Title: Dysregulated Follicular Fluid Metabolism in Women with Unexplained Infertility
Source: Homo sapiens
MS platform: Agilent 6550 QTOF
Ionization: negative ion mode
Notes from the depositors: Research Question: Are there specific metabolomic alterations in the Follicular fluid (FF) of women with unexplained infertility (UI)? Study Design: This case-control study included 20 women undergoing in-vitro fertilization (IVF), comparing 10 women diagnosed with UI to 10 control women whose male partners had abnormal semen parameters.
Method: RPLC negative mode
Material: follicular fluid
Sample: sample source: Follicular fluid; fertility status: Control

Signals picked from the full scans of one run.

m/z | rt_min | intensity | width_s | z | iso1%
414.9987 | 5.11 | 6.1e2 | 29 | - | -
531.0042 | 5.11 | 3.5e2 | 9 | - | -
395.1579 | 5.13 | 2.3e3 | 21 | 1 | 23
223.8425 | 5.13 | 2.1e3 | 95 | - | -
441.1072 | 5.13 | 9.5e2 | 34 | - | -
356.9866 | 5.13 | 8.1e2 | 18 | - | -
405.0060 | 5.13 | 8.0e2 | 9 | - | -
420.9954 | 5.13 | 7.9e2 | 32 | - | -
143.8854 | 5.13 | 7.0e2 | 39 | - | -
326.9804 | 5.13 | 6.0e2 | 7 | - | -
438.9995 | 5.13 | 5.6e2 | 28 | - | -
487.0028 | 5.13 | 5.0e2 | 10 | - | -
169.0108 | 5.13 | 4.8e2 | 13 | - | -
193.0846 | 5.13 | 4.5e2 | 12 | - | -
372.9347 | 5.13 | 4.4e2 | 23 | - | -
313.1159 | 5.13 | 4.2e2 | 32 | - | -
484.9978 | 5.13 | 3.5e2 | 8 | - | -
241.1425 | 5.13 | 3.4e2 | 11 | - | -
258.9181 | 5.17 | 1.0e3 | 51 | - | -
220.8456 | 5.17 | 8.3e2 | 30 | - | -
278.9844 | 5.17 | 8.2e2 | 8 | - | -
433.0061 | 5.17 | 7.4e2 | 9 | - | -
312.9949 | 5.17 | 7.1e2 | 8 | - | -
364.9861 | 5.17 | 6.3e2 | 12 | - | -
262.7805 | 5.17 | 6.0e2 | 100 | - | -
231.0017 | 5.17 | 5.5e2 | 15 | - | -
731.3153 | 5.17 | 5.2e2 | 12 | - | -
475.0075 | 5.17 | 4.4e2 | 10 | - | -
253.1408 | 5.20 | 9.4e2 | 24 | - | -
230.9845 | 5.20 | 8.8e2 | 58 | - | -
472.9925 | 5.20 | 5.9e2 | 17 | - | -
258.9991 | 5.20 | 4.9e2 | 13 | - | -
500.9919 | 5.20 | 4.8e2 | 10 | - | -
469.2055 | 5.20 | 4.5e2 | 12 | - | -
254.9861 | 5.22 | 1.1e3 | 7 | - | -
216.9860 | 5.22 | 8.5e2 | 27 | - | -
378.9908 | 5.22 | 7.1e2 | 21 | - | -
232.9820 | 5.22 | 6.8e2 | 49 | - | -
140.9164 | 5.22 | 6.3e2 | 90 | - | -
333.0126 | 5.22 | 5.3e2 | 9 | - | -
